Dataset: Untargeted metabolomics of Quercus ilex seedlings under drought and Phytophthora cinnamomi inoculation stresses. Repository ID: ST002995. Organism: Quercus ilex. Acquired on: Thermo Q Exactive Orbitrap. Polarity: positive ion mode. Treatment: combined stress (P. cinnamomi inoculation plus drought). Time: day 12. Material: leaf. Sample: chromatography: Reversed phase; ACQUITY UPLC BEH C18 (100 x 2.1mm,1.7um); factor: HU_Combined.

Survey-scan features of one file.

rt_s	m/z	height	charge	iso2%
399	361.1639	2.0e6	1	-
399	389.1589	2.0e6	1	-
399	844.5867	1.6e6	1	-
399	417.1423	1.4e6	1	-
399	98.9839	1.2e7	-	-
399	609.2296	3.2e6	1	-
399	171.1376	3.0e6	1	-
399	455.1879	1.8e6	-	-
399	249.1457	8.0e6	1	-
399	137.1322	4.0e6	1	-
399	167.0699	2.6e6	-	-
399	195.1350	2.0e6	-	-
399	211.0965	1.7e6	-	-
399	272.2215	1.3e6	-	-
399	611.2453	4.0e6	1	8
399	561.2296	2.9e6	1	-
399	487.2141	2.4e6	1	-
399	445.1825	2.0e6	1	-
399	441.2086	1.8e6	1	-
400	399.2709	5.1e6	1	-
400	545.2558	6.2e6	1	7
400	251.1612	3.2e6	1	-
400	129.0543	2.6e6	-	-
401	107.0853	9.3e6	-	-
401	607.2136	4.4e6	1	-
401	211.1688	3.8e6	-	-
401	835.3132	2.1e6	1	18
401	371.1478	1.3e6	1	-
401	233.1507	3.2e6	1	-
401	265.1404	1.5e6	-	-
402	254.2109	1.0e7	1	-
402	105.0696	5.5e6	1	-
402	122.0723	5.3e6	-	-
402	247.1089	3.4e6	1	-
402	117.0696	2.9e6	-	-
402	277.1279	2.5e6	1	20
402	311.0781	2.4e6	-	-
402	523.1777	2.1e6	-	-
402	309.1542	2.0e6	1	-
402	175.1478	2.0e6	-	-
402	397.1833	1.7e6	-	-
402	317.0722	1.5e6	-	-
402	91.0538	1.4e6	-	-
402	228.1267	8.5e6	2	-
402	147.1165	7.1e6	1	-
402	325.1317	4.4e6	1	-
402	399.2370	4.2e6	1	-
402	123.0801	3.9e6	1	-
402	332.1996	3.8e6	2	-
402	340.0961	3.8e6	1	-
402	119.0853	3.3e6	1	-
402	237.1844	3.3e6	1	-
402	308.0699	3.1e6	-	-
402	421.2188	3.1e6	1	-
402	219.1738	2.8e6	1	-
402	107.0489	2.6e6	-	-
402	109.0645	2.2e6	-	-
402	577.2245	2.1e6	1	-
402	391.1355	1.6e6	-	-
402	326.1169	1.5e6	-	-
402	223.1690	1.3e6	-	-
402	458.2233	1.3e6	-	-
402	299.1225	2.1e6	-	-
402	354.1505	1.8e6	2	-
402	115.0540	1.8e6	-	-
403	543.2400	3.9e6	1	-
403	469.2036	1.5e6	1	-
403	473.2348	3.2e6	1	-
403	295.1875	1.3e6	-	-
403	165.1270	5.4e6	1	-
403	423.2344	4.5e6	1	-
403	236.1671	2.3e6	-	-
403	237.1479	2.1e6	-	-
403	200.1640	1.9e6	-	-
403	547.3442	1.9e6	-	-
403	501.2298	1.6e6	1	-
403	254.1723	1.4e6	-	-
403	609.2509	1.4e6	-	-
403	221.1896	1.3e6	-	-
404	505.2034	2.3e6	1	-
404	189.1270	1.5e6	-	-
404	519.1829	1.5e6	-	-
404	391.1719	2.0e6	1	-
404	553.1880	3.7e6	1	-
404	203.1791	3.7e6	1	-
404	573.2511	1.7e6	1	-
405	513.0993	1.3e6	-	-
405	151.1114	6.4e6	1	-
405	575.2088	1.5e6	1	-
405	227.1637	1.8e6	-	-
405	229.1195	5.4e6	1	-
406	835.3133	2.3e6	1	15
406	547.2146	2.1e6	1	-
406	464.3086	1.9e6	1	-
406	137.0594	1.5e6	-	-
406	555.2766	1.3e6	-	-
406	195.1349	1.3e6	-	-
407	175.1478	1.3e7	1	-
407	109.1010	1.1e7	1	-
407	119.0853	9.7e6	1	-
407	295.1212	2.6e6	1	-
407	437.2373	2.1e6	1	-
407	151.1478	1.6e6	-	-
407	401.2866	1.1e7	1	-
407	256.2265	6.8e6	1	-
407	158.1536	3.0e6	1	-
407	443.3124	3.0e6	1	-
407	421.3304	2.7e6	1	-
407	463.2165	9.4e6	1	-
407	545.2560	6.0e6	1	-
407	251.0853	3.4e6	2	-
407	480.2431	2.9e6	1	-
407	507.1827	2.0e6	1	-
407	315.0705	1.3e6	-	-
408	689.4923	1.4e6	1	-
408	540.3014	1.5e6	1	-
408	379.3047	2.7e6	1	-
408	334.2589	2.2e6	2	-
408	523.2740	1.7e6	1	-
409	361.2942	1.3e6	-	-
409	617.1254	1.4e6	1	-
409	595.1436	3.7e6	1	8
409	481.3022	2.1e6	2	-
409	479.7986	1.6e6	2	-
409	103.0704	1.4e6	-	-
410	163.0750	6.2e6	1	-
410	325.1276	3.3e6	1	-
410	486.8627	1.7e6	3	-
410	377.1588	3.7e6	1	-
410	545.1983	1.0e7	1	5
410	540.2430	5.7e6	1	7
410	498.2018	1.9e6	-	-
410	525.3622	1.3e6	1	-
411	235.1662	4.4e6	-	-
411	492.2428	2.1e6	1	-
411	213.1845	1.2e7	1	-
411	195.1741	9.2e6	1	-
411	497.1984	6.6e6	-	-
411	547.3442	1.3e6	1	-
411	537.1934	2.8e6	1	-
411	207.0987	2.2e6	1	-
412	225.1481	1.9e6	1	-
412	571.2737	1.6e6	1	-
412	588.3005	2.9e6	1	-
412	415.1956	1.9e6	1	-
412	413.2139	1.6e6	1	-
412	473.2350	1.3e6	-	-
413	593.2558	8.9e6	1	6
413	244.1903	5.1e6	1	-
413	272.2215	3.6e6	1	-
413	131.0489	3.3e6	1	-
413	129.0543	2.2e6	-	-
413	283.1536	1.8e6	1	-
413	305.1141	1.7e6	2	-
413	585.1932	1.6e6	1	-
413	515.1879	9.0e6	1	5
413	510.2326	2.7e6	1	-
413	291.1198	2.5e6	1	-
413	233.1168	2.3e6	1	-
413	441.2087	1.9e6	1	-
413	604.4034	1.5e6	1	-
413	295.1876	1.5e6	-	-
413	563.2113	1.4e6	-	-
413	641.2557	4.7e6	1	10
413	423.2346	2.4e6	1	-
413	203.1791	2.0e6	1	-
413	163.1114	1.7e6	-	-
413	499.2146	1.5e6	1	-
414	433.2060	7.6e6	1	4
414	149.0958	3.2e6	1	-
414	521.1621	5.4e6	1	6
414	450.2326	4.7e6	1	-
414	236.0800	2.6e6	2	-
415	543.2403	3.9e6	1	-
415	226.1797	3.7e6	1	-
415	267.1562	2.7e6	1	-
415	129.0543	2.4e6	-	-
415	567.2402	1.3e6	1	-
416	153.1271	7.8e6	1	-
416	255.0899	3.5e6	1	-
416	581.2558	2.6e6	1	-
416	597.2507	2.5e6	-	-
416	595.1436	1.3e6	1	-
417	351.1408	6.2e6	1	-
417	455.2239	5.6e6	1	-
417	221.1532	3.8e6	1	-
417	243.1352	1.7e6	-	-
417	489.2088	1.5e6	1	-
418	545.3286	3.2e6	1	-
418	553.2609	1.4e6	1	-
418	335.1331	2.1e6	-	-
418	145.0857	2.0e6	-	-
418	349.1488	1.5e6	-	-
418	717.2717	1.3e6	1	-
419	251.1614	1.3e7	1	-
419	447.2217	9.7e6	1	3
419	211.1689	5.9e6	1	-
419	516.2431	2.7e6	1	-
419	459.2196	2.6e6	-	-
419	243.0880	2.3e6	2	-
419	683.2663	2.1e6	1	-
419	546.2538	1.9e6	1	-
419	246.2060	1.8e6	1	-
419	274.2372	1.4e6	-	-
419	661.2843	1.3e6	1	-
419	193.1585	7.8e6	1	-
419	175.1478	3.2e6	1	-
419	481.2038	2.9e6	1	-
419	833.2979	1.6e6	1	-
419	417.1537	1.3e6	1	-
419	508.2383	2.0e6	1	-
420	513.1934	5.7e6	1	-
420	1040.7442	5.5e6	1	26
420	528.8582	2.7e6	2	-
421	98.9840	1.2e7	-	-
421	287.1162	7.6e6	1	-
421	273.0627	1.9e6	-	-
421	271.1385	1.6e6	-	-
421	277.1770	1.4e6	1	-
421	273.1005	1.4e6	-	-
421	237.1845	1.3e6	-	-
422	171.1376	6.2e6	1	-
422	425.2204	2.6e6	1	-
422	270.0544	2.2e6	-	-
422	275.1763	1.8e6	2	-
422	93.0697	1.7e6	-	-
422	291.1198	1.6e6	-	-
422	439.2295	4.6e6	1	-
422	233.1506	2.7e6	1	-
422	473.2353	3.6e6	1	-
422	553.2247	3.2e6	1	-
422	641.2558	2.4e6	1	-
422	477.2322	2.2e6	1	-
423	499.2141	6.3e6	1	-
423	523.2141	3.6e6	1	-
423	549.2298	1.3e6	1	-
423	653.1830	1.3e6	1	-
424	237.1456	5.0e6	1	-
424	567.2403	4.4e6	1	-
424	466.2640	3.8e6	1	-
424	215.1638	3.0e6	1	-
424	483.2193	2.5e6	1	-
424	539.2819	2.4e6	-	-
424	631.2011	2.0e6	1	-
424	226.1797	1.8e6	1	-
424	265.1406	1.4e6	-	-
424	385.2918	1.2e7	1	3
424	471.2194	1.2e7	1	-
424	363.3099	3.1e6	1	-
424	254.2110	2.8e6	1	-
424	137.1322	1.7e6	-	-
425	543.2403	8.3e6	1	9
426	401.2867	4.3e6	1	-
426	221.1532	3.5e6	1	-
426	243.1352	1.5e6	1	-
426	351.1408	3.8e6	1	-
426	209.1144	2.3e6	1	-
426	393.1876	2.0e6	1	-
426	423.2346	1.4e6	1	-
427	259.0960	1.6e6	1	-
427	493.2036	1.4e6	1	-
428	399.2710	4.6e6	1	-
428	129.0543	2.5e6	-	-
428	214.0892	2.1e6	1	-
428	133.0489	1.9e6	-	-
429	649.2818	7.7e6	1	9
429	415.1954	4.3e6	1	-
429	183.1376	3.3e6	1	-
429	85.0282	2.9e6	-	-
429	397.1849	2.7e6	1	-
429	482.1901	8.9e6	2	-
429	295.1019	7.8e6	1	-
429	151.1114	6.3e6	1	-
429	614.3159	5.7e6	1	9
429	516.1278	5.4e6	1	7
429	127.0387	5.2e6	1	-
429	433.2060	4.6e6	1	-
429	283.1535	4.5e6	1	-
429	501.1724	3.6e6	1	-
429	291.0383	3.5e6	1	-
429	259.0808	3.3e6	1	-
429	508.2743	3.3e6	1	-
429	547.1688	3.3e6	1	-
429	597.2893	3.2e6	1	-
429	133.0491	2.7e6	-	-
429	97.0282	2.5e6	-	-
429	115.0387	2.4e6	-	-
429	163.0597	2.3e6	-	-
429	169.1219	2.2e6	-	-
429	644.3266	1.8e6	1	-
429	713.2936	1.8e6	2	-
429	589.1964	1.6e6	1	-
429	241.0701	1.6e6	-	-
429	331.1745	1.5e6	-	-
429	265.0913	1.4e6	-	-
429	318.1219	1.4e6	2	-
429	260.0718	1.4e6	2	-
429	531.1915	1.3e6	1	-
429	123.1166	1.2e7	1	-
429	145.0492	5.0e6	1	-
429	942.4522	4.2e6	1	14
429	313.1639	1.8e6	1	-
429	312.1283	1.5e6	-	-
429	545.2568	1.4e6	1	-
430	363.3098	3.1e6	1	-
430	267.1563	2.8e6	1	-
430	227.1637	1.6e6	1	-
431	385.2917	7.9e6	1	-
431	441.2452	2.7e6	1	-
431	439.2295	1.6e6	1	-
432	311.1484	9.5e6	1	-
432	447.2217	7.6e6	1	4
432	464.2482	5.2e6	1	-
432	243.0879	3.3e6	2	-
433	175.1478	3.5e6	1	-
433	193.1584	2.8e6	1	-
433	529.2612	1.5e6	1	-
433	129.0543	2.3e6	-	-
434	543.2402	6.4e6	1	-
434	545.3285	4.5e6	1	-
434	531.2192	1.5e6	1	-
434	513.2297	1.3e6	1	-
434	429.2090	2.3e6	1	-
434	482.1902	1.6e6	-	-
434	547.1688	2.2e6	1	-
434	475.2004	1.6e6	2	-
434	547.3443	5.0e6	1	7
434	223.1300	4.4e6	1	-
434	183.1376	3.5e6	1	-
434	265.1042	2.5e6	1	-
434	533.1894	2.4e6	1	-
434	947.4077	2.0e6	1	17
434	244.0958	1.6e6	2	-
434	463.2163	1.5e6	1	-
434	165.1271	1.4e6	-	-
435	466.2640	1.2e7	1	4
435	137.1322	4.0e6	1	-
435	317.1953	2.3e6	1	-
435	449.2377	1.5e6	1	-
435	439.1931	1.3e6	-	-
435	221.1532	4.8e6	1	-
435	399.2710	3.3e6	1	-
435	243.1351	1.6e6	-	-
436	293.1354	7.3e6	1	-
436	193.1195	4.7e6	1	-
436	279.1562	2.0e6	1	-
436	235.1325	1.3e6	-	-
436	123.1166	9.8e6	1	-
436	151.1114	4.8e6	-	-
436	127.1115	4.2e6	1	-
436	253.1430	3.4e6	1	-
436	351.1408	3.2e6	1	-
436	271.1535	1.9e6	-	-
436	271.0848	6.5e6	1	-
436	107.0853	3.2e6	1	-
436	525.2298	2.2e6	1	-
436	423.2345	2.2e6	1	-
436	135.0801	1.9e6	-	-
436	231.0962	1.5e6	-	-
436	235.0935	1.5e6	-	-
436	267.1926	1.4e6	-	-
437	221.1143	3.2e6	1	-
437	605.2558	1.3e6	1	-
437	237.1482	1.3e6	-	-
437	383.2761	1.1e7	1	-
437	181.1219	3.6e6	1	-
437	575.2456	2.0e6	1	-
437	575.2814	1.6e6	1	-
437	123.0438	7.3e6	1	-
437	105.0333	1.6e6	-	-
438	543.2402	7.1e6	1	27
438	515.2243	3.3e6	1	-
438	224.1277	2.7e6	1	-
438	277.1769	2.0e6	1	-
438	487.2147	1.6e6	1	-
438	239.2001	1.3e6	-	-
439	679.3289	1.5e6	1	-
439	223.1688	1.4e6	1	-
439	367.1510	1.3e7	1	3
439	327.1585	3.6e6	1	-
439	345.1691	2.3e6	1	-
439	362.1955	2.2e6	1	-
439	265.1042	2.0e6	1	-
439	441.2451	1.7e6	1	-
439	137.0594	1.3e6	-	-
440	644.9505	1.7e6	2	-
441	537.2661	6.1e6	1	-
441	499.2141	6.5e6	1	4
441	555.2766	2.2e6	1	-
441	494.2589	1.4e6	1	-
442	525.2297	3.0e6	1	-
442	203.1791	2.7e6	1	-
442	259.1664	1.7e6	1	-
443	237.1844	2.7e6	1	-
443	221.1144	1.7e6	-	-
443	129.0543	2.3e6	-	-
443	244.0958	1.5e6	2	-
443	449.2373	1.4e6	1	-
443	343.2837	3.1e6	1	-
443	193.1196	3.1e6	1	-
